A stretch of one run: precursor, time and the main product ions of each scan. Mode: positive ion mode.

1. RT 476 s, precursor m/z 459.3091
457.3510 100
459.3094 59

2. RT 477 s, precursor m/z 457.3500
184.8916 1
261.1309 1
457.3502 100

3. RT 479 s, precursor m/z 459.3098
457.3506 21
459.3090 100

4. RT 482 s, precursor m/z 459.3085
184.8897 1
457.3518 27
459.3090 100

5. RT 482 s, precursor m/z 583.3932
581.3580 2
583.3942 100

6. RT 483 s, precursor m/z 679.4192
184.0735 1
676.4146 1
676.9138 1
677.4056 1
679.4182 100

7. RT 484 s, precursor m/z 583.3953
117.0918 1
219.1758 1
389.2473 1
505.3207 1
583.3947 100

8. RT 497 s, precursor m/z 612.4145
158.9644 2
251.0952 2
313.2014 1
337.1028 1
389.2516 1
447.2947 2
505.3376 1
609.4061 1
612.4145 100

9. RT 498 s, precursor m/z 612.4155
90.9782 1
117.0903 1
251.0896 2
389.2520 1
447.2906 1
612.4145 100

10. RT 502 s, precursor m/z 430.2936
90.9789 8
158.9643 10
184.8885 4
318.1676 30
319.1721 7
427.3401 55
428.3410 20
430.2929 100

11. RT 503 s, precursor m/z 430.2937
90.9773 7
158.9642 6
184.8903 4
202.1249 2
226.9532 4
318.1677 23
427.3394 21
428.3452 6
430.2936 100

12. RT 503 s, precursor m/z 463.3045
158.9644 3
351.1783 7
461.2241 3
461.3241 100
463.3026 22

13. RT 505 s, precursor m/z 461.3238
184.8897 3
459.3219 3
461.3257 100

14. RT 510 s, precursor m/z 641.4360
226.9533 2
233.0768 2
263.0961 2
505.3352 3
532.2929 1
584.3876 2
641.4362 100

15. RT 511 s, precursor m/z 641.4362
90.9771 1
117.0902 1
184.0737 1
184.8898 1
303.1418 2
313.2023 1
389.2566 1
447.2947 2
505.3346 2
584.3794 1
641.4363 100

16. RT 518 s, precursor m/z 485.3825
184.8894 4
226.2543 3
254.2867 6
464.5222 3
482.5311 19
483.5362 8
485.3817 100

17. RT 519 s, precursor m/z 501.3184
90.9780 15
158.9644 16
184.8920 12
226.9514 10
252.8791 6
501.3180 100

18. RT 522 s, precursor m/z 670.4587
90.9783 2
158.9672 5
184.0773 2
184.8929 2
226.9506 7
337.1039 18
338.1133 4
622.0143 4
670.4594 100

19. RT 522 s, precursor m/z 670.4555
158.9666 3
226.9534 5
337.1049 8
338.1140 2
505.3383 2
622.0236 5
623.0364 2
670.4589 100

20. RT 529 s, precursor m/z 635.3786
90.9770 7
158.9637 20
187.0757 6
205.0847 8
209.0798 7
226.9519 62
233.0809 12
251.0919 24
269.1043 32
270.1096 7
362.9232 5
463.2234 6
515.3295 4
523.2495 5
572.3937 5
573.3951 5
573.4216 6
575.3493 19
576.3622 7
632.4193 32
633.4136 18
635.3765 100

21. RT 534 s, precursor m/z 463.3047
158.9651 2
184.8885 4
351.1790 18
352.1886 3
463.3047 100

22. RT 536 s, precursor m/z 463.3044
90.9766 2
141.0573 2
184.8883 3
351.1781 12
352.1810 6
353.1992 2
407.2443 2
463.3049 100

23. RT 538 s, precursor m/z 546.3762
137.0599 14
165.0545 25
183.0665 34
225.0748 11
317.1769 5
376.1885 8
377.1946 11
432.2362 5
434.2541 11
437.2205 13
489.3214 16
490.3151 6
543.4226 4
544.3636 34
544.4346 4
546.3774 100

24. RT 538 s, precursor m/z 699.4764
157.1068 3
158.9641 4
226.9513 10
294.9494 1
362.9189 1
696.4318 2
699.4774 100

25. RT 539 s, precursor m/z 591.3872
184.8909 2
252.8763 4
320.8653 2
366.1535 1
367.1331 3
461.2419 2
478.2795 3
479.2018 2
479.2650 17
480.2676 5
591.3882 100

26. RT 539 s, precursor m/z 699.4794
158.9646 3
226.9512 21
613.3699 4
617.4023 2
618.4058 2
699.4777 100

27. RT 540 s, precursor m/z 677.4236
200.9515 3
226.9556 2
233.0775 3
279.0923 2
280.0890 4
297.0965 3
393.1486 3
505.2808 17
506.2810 5
561.3463 3
565.3004 10
613.3645 6
617.4050 19
618.4068 10
674.4592 7
675.4582 6
677.4235 100

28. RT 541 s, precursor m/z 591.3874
81.0714 1
95.0867 2
137.1356 1
158.9658 1
184.8893 3
252.8765 3
307.2634 1
320.8614 4
321.2817 1
367.1378 4
419.3903 1
461.2538 2
462.2508 1
479.2625 20
480.2626 4
551.3307 3
552.3271 1
557.4901 3
558.4977 1
589.3811 2
589.5218 8
591.3876 100

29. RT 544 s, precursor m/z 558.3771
158.9641 2
179.0725 2
181.1272 2
197.0820 3
208.1326 2
216.9236 2
226.9522 3
234.1141 2
236.1291 5
254.1374 2
334.1272 7
386.2323 2
388.2430 2
446.2527 30
447.2555 8
448.2645 9
449.2672 2
498.3520 1
500.3756 4
501.3765 2
502.3134 2
558.3770 100

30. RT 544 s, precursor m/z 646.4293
158.9651 4
216.1365 4
223.0968 10
234.1522 5
262.1437 6
278.1386 6
280.1545 13
320.1504 5
472.2658 8
473.2707 4
474.2842 8
477.3185 6
478.3183 4
532.2849 8
534.3069 4
584.3939 14
585.4026 7
586.4077 19
587.4092 4
590.4017 6
644.4139 74
646.4289 100

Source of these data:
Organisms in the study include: Mus musculus, Trypanosoma cruzi
Mass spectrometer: impact
Run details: method: LC-MS C18 positive ESI, maXis Impact
Keywords: Chagas, fecal, Trypanosoma cruzi
